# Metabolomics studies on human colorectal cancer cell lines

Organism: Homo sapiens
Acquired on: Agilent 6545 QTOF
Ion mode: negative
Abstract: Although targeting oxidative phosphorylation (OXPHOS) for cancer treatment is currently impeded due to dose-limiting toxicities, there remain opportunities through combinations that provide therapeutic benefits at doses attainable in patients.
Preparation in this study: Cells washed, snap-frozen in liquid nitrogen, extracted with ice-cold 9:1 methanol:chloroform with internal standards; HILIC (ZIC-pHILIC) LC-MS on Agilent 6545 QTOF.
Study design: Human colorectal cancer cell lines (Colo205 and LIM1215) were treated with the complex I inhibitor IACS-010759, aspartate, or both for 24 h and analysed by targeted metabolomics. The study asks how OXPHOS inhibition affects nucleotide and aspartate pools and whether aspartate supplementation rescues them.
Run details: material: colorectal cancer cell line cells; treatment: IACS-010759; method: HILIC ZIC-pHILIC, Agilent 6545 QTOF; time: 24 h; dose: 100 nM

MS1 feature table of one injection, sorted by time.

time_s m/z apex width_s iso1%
876 238.025 2.8e3 18 -
877 308.995 6.7e3 19 -
877 75.009 4.5e3 20 -
877 280.902 2.2e3 17 -
878 75.020 2.9e3 18 -
878 117.019 3.5e3 12 -
878 333.995 2.6e3 20 -
879 334.991 1.0e4 18 18
879 239.022 9.1e3 20 17
879 112.018 2.7e3 18 -
879 315.984 2.6e3 18 -
880 352.098 5.2e3 17 -
880 238.007 4.8e3 19 -
880 96.989 3.4e3 10 -
880 243.062 2.5e3 28 -
881 308.012 3.3e3 32 -
881 316.981 6.9e3 20 19
881 335.012 4.4e3 20 -
881 317.002 3.6e3 21 32
881 130.023 2.3e3 24 -
882 309.015 3.8e3 14 -
883 85.041 8.5e3 29 -
883 394.997 4.6e3 10 -
883 386.973 3.0e3 18 -
884 258.940 3.3e3 26 -
885 242.041 4.4e3 26 -
885 355.055 3.5e3 8 -
885 305.065 2.4e3 32 -
885 245.004 2.4e3 66 -
886 427.086 2.8e3 21 -
887 230.986 6.8e3 241 -
887 384.149 2.8e3 18 -
887 93.035 2.8e3 29 -
887 218.022 2.6e3 22 -
887 391.153 2.3e3 21 -
888 258.014 2.2e3 24 -
889 384.126 5.6e3 16 -
889 151.061 3.6e3 16 -
889 148.040 3.4e3 22 -
889 265.043 2.7e3 21 -
890 202.067 6.3e3 26 -
891 163.040 5.3e3 23 -
891 163.056 3.3e3 23 -
891 399.096 4.6e3 18 -
891 218.047 2.4e3 18 -
892 572.080 3.5e3 18 -
892 421.078 3.4e3 20 -
893 101.024 7.6e3 19 -
893 405.104 4.8e3 20 27
893 305.044 4.2e3 32 -
893 140.072 3.6e3 26 -
893 341.172 3.4e3 18 33
893 355.034 8.2e3 20 -
893 246.066 4.3e3 16 -
893 78.959 3.7e3 13 -
893 182.072 3.5e3 20 -
895 101.037 4.1e3 18 -
895 73.030 2.2e3 20 -
895 166.013 6.1e3 20 -
895 60.993 3.4e3 30 -
895 166.028 3.2e3 21 -
895 222.098 3.1e3 19 -
895 152.997 3.0e3 11 -
895 139.014 2.4e3 11 -
897 189.032 3.5e3 3 -
897 182.032 2.5e3 19 -
897 71.024 5.7e3 32 -
897 394.997 4.5e3 5 -
898 171.002 7.2e3 18 -
898 233.039 3.2e3 40 -
898 326.054 2.8e3 37 -
899 416.112 3.4e3 15 -
899 430.973 3.0e3 150 -
899 192.030 2.9e3 22 -
899 112.015 2.8e3 55 -
899 494.994 2.9e3 3 -
900 191.056 2.9e3 20 -
901 211.001 5.3e3 18 -
901 156.945 3.9e3 8 -
901 292.911 2.6e3 5 -
901 344.999 3.4e3 103 -
901 331.001 2.7e3 18 -
901 252.059 2.3e3 10 -
903 203.058 2.2e3 5 -
904 211.020 2.7e3 14 -
906 352.098 9.3e3 14 -
906 120.053 5.7e3 41 -
906 156.945 4.3e3 5 -
906 115.920 5.4e3 61 -
907 189.031 3.9e3 7 -
907 156.959 3.0e3 5 -
907 115.934 2.8e3 50 -
908 444.995 2.9e3 16 -
908 314.930 2.2e3 39 -
909 411.090 3.8e3 41 36
909 155.962 3.7e3 29 -
909 416.112 3.5e3 12 -
909 252.064 2.6e3 17 -
909 380.861 2.3e3 32 -
910 469.944 2.8e3 185 -
910 244.906 2.4e3 26 -
910 394.997 4.0e3 7 -
910 338.003 2.8e3 21 -
910 1047.904 2.5e3 40 -
911 228.931 3.4e3 32 -
912 171.012 4.0e3 54 -
913 136.951 7.8e3 38 -
913 326.031 5.0e3 49 -
913 204.913 3.0e3 34 -
913 406.902 2.2e3 32 -
914 164.038 7.6e3 18 -
914 214.072 4.6e3 42 -
914 156.947 4.4e3 35 -
914 163.024 3.7e3 25 -
914 252.061 2.5e3 5 -
914 174.957 1.0e4 41 -
914 294.902 3.3e3 26 -
914 138.942 3.2e3 16 -
914 188.955 3.1e3 18 -
914 293.196 2.4e3 55 -
914 210.932 2.2e3 16 -
915 155.947 5.9e3 33 -
915 330.979 5.2e3 331 -
915 526.039 3.7e3 33 -
915 391.907 2.3e3 27 -
915 298.913 2.2e3 28 -
916 394.997 4.2e3 8 -
916 164.054 3.2e3 18 -
916 292.911 5.2e3 22 -
916 339.924 5.1e3 148 -
916 127.026 3.0e3 21 -
916 325.205 2.9e3 30 -
917 435.105 4.9e3 22 -
917 320.895 2.6e3 34 -
918 173.974 7.6e3 41 -
918 310.902 6.1e3 30 31
918 310.922 3.4e3 13 -
918 526.067 2.2e3 39 -
918 313.952 5.9e3 33 19
918 416.111 3.9e3 13 -
918 311.188 3.1e3 32 -
918 156.959 2.7e3 4 -
919 188.939 5.3e3 35 -
920 358.880 2.7e3 29 -
920 293.891 2.4e3 28 -
920 292.891 9.8e3 28 -
920 280.103 2.9e3 18 -
920 214.089 2.5e3 30 -
921 339.199 3.4e3 27 -
921 297.152 2.7e3 27 -
922 235.972 3.9e3 54 -
922 269.014 2.4e3 18 -
922 170.997 7.2e3 54 -
922 353.080 6.3e3 33 -
922 189.038 3.2e3 51 -
922 137.936 2.3e3 30 -
922 274.881 2.2e3 23 -
923 242.052 4.1e3 14 -
923 156.960 2.6e3 7 -
923 189.075 2.6e3 14 -
923 144.061 2.2e3 14 -
924 444.994 3.0e3 9 -
924 361.028 3.3e3 30 -
925 191.064 3.8e3 9 -
925 544.991 2.5e3 4 -
929 394.997 4.2e3 21 -
929 113.024 4.1e3 24 -
929 179.034 3.4e3 22 -
929 113.037 2.3e3 26 -
930 166.070 3.0e3 45 -
931 89.037 5.4e3 25 -
931 665.116 2.2e3 20 -
931 87.009 4.0e3 20 -
932 290.109 2.8e3 23 -
932 477.728 2.2e3 43 -
933 664.116 6.6e3 18 -
933 168.851 5.8e3 37 -
933 290.087 5.4e3 23 -
933 268.901 4.4e3 43 -
933 190.031 6.9e3 592 -
933 364.910 2.4e3 22 -
934 170.848 8.9e3 38 -
934 234.923 5.6e3 11 -
934 326.058 3.8e3 14 -
934 191.017 3.0e3 112 -
934 125.900 2.4e3 18 -
935 172.846 7.4e3 37 -
935 209.951 7.1e3 39 -
935 238.978 4.3e3 45 -
935 444.994 2.8e3 5 -
935 179.072 8.5e3 20 -
935 364.888 5.2e3 48 -
935 212.931 4.4e3 40 -
935 594.961 3.2e3 77 -
935 194.906 3.2e3 79 -
935 270.897 2.7e3 44 -
936 288.927 1.0e4 46 -
936 308.118 8.9e3 22 -
936 123.902 2.9e3 41 -
936 176.825 2.5e3 36 -
